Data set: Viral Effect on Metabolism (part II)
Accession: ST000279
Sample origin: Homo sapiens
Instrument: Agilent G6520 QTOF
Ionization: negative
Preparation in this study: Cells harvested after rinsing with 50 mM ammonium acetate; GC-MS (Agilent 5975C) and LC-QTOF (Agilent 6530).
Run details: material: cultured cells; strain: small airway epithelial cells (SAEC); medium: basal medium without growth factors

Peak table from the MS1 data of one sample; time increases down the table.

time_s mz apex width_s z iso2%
992 188.940 2.6e3 146 - -
993 210.914 1.4e3 20 - -
993 418.252 1.3e3 7 - -
996 258.922 1.6e3 7 - -
996 196.995 1.3e3 15 - -
996 255.025 1.3e3 13 - -
996 220.889 1.1e3 9 - -
999 327.024 1.2e3 5 - -
1000 198.917 1.1e3 13 - -
1001 477.330 1.2e3 14 - -
1001 134.927 1.1e3 21 - -
1001 272.870 1.1e3 17 - -
1002 216.927 2.0e3 12 - -
1002 156.947 1.7e3 13 - -
1002 176.937 1.6e3 9 - -
1002 96.970 1.5e3 14 - -
1002 158.943 1.3e3 20 - -
1003 295.001 1.8e3 18 - -
1003 196.929 1.7e3 20 - -
1003 214.936 1.3e3 15 - -
1003 553.257 1.1e3 22 - -
1004 291.031 2.8e3 22 - -
1004 531.273 2.1e3 29 1 -
1004 171.139 1.7e3 142 - -
1004 505.260 1.7e3 16 - -
1005 118.952 2.8e3 17 - -
1005 220.892 1.3e3 6 - -
1005 271.027 1.2e3 18 - -
1005 336.897 1.2e3 63 - -
1005 256.896 1.2e3 21 - -
1005 137.025 1.1e3 19 - -
1007 181.010 2.3e3 12 - -
1007 327.024 1.3e3 19 - -
1007 549.282 1.1e3 30 1 -
1008 305.063 2.0e3 10 - -
1008 339.035 1.3e3 6 - -
1008 130.994 1.1e3 52 - -
1010 275.105 1.5e3 49 - -
1010 649.101 1.3e3 12 - -
1010 176.932 1.3e3 36 - -
1011 633.125 2.9e3 13 - -
1012 199.170 1.1e3 35 - -
1013 237.091 1.5e3 36 - -
1013 418.253 1.3e3 19 - -
1014 156.951 1.7e3 25 - -
1014 263.038 1.4e3 39 - -
1015 192.070 1.7e3 26 - -
1016 423.276 1.8e3 38 - -
1016 445.287 1.2e3 46 - -
1017 227.202 1.8e3 76 - -
1017 235.181 1.3e3 50 - -
1017 253.217 1.3e3 69 - -
1017 517.273 1.1e3 8 - -
1018 463.291 1.9e3 7 - -
1018 477.323 1.2e3 26 - -
1019 419.271 1.4e3 24 - -
1020 365.235 1.8e3 29 - -
1020 220.066 1.3e3 110 - -
1021 490.299 1.2e3 31 - -
1023 255.026 1.6e3 22 - -
1023 415.279 1.1e3 60 - -
1024 384.031 3.5e3 11 - -
1024 955.971 3.4e3 4 - -
1024 968.000 1.6e3 177 - -
1024 291.099 1.4e3 25 - -
1024 1034.989 1.3e3 37 - -
1024 400.006 1.3e3 14 - -
1024 460.309 1.2e3 15 - -
1025 133.001 1.4e3 11 - -
1025 406.248 1.1e3 111 - -
1026 176.982 1.4e3 103 - -
1026 621.358 1.1e3 44 - -
1029 204.913 3.2e3 111 - -
1029 582.370 2.9e3 315 - -
1029 603.347 1.2e3 176 - -
1030 591.332 1.5e3 8 - -
1030 625.400 1.1e3 25 - -
1031 249.021 2.9e3 61 - -
1031 514.298 1.3e3 78 - -
1031 134.973 1.2e3 46 - -
1031 116.928 1.1e3 14 - -
1032 196.995 1.8e3 36 - -
1032 271.026 1.6e3 15 - -
1033 253.070 1.9e3 25 - -
1033 220.888 1.3e3 24 - -
1033 418.248 1.2e3 42 - -
1033 515.284 1.2e3 26 - -
1034 241.217 1.3e3 84 - -
1035 347.213 1.5e3 22 - -
1035 261.071 1.1e3 12 - -
1037 461.288 2.5e3 298 - -
1038 186.995 1.8e3 21 - -
1038 477.333 1.4e3 8 - -
1039 210.915 1.7e3 35 - -
1040 263.041 1.4e3 12 - -
1040 271.082 1.4e3 59 - -
1041 303.083 1.1e3 11 - -
1042 347.040 2.0e3 12 - -
1042 391.250 1.9e3 223 - -
1043 609.353 1.7e3 97 - -
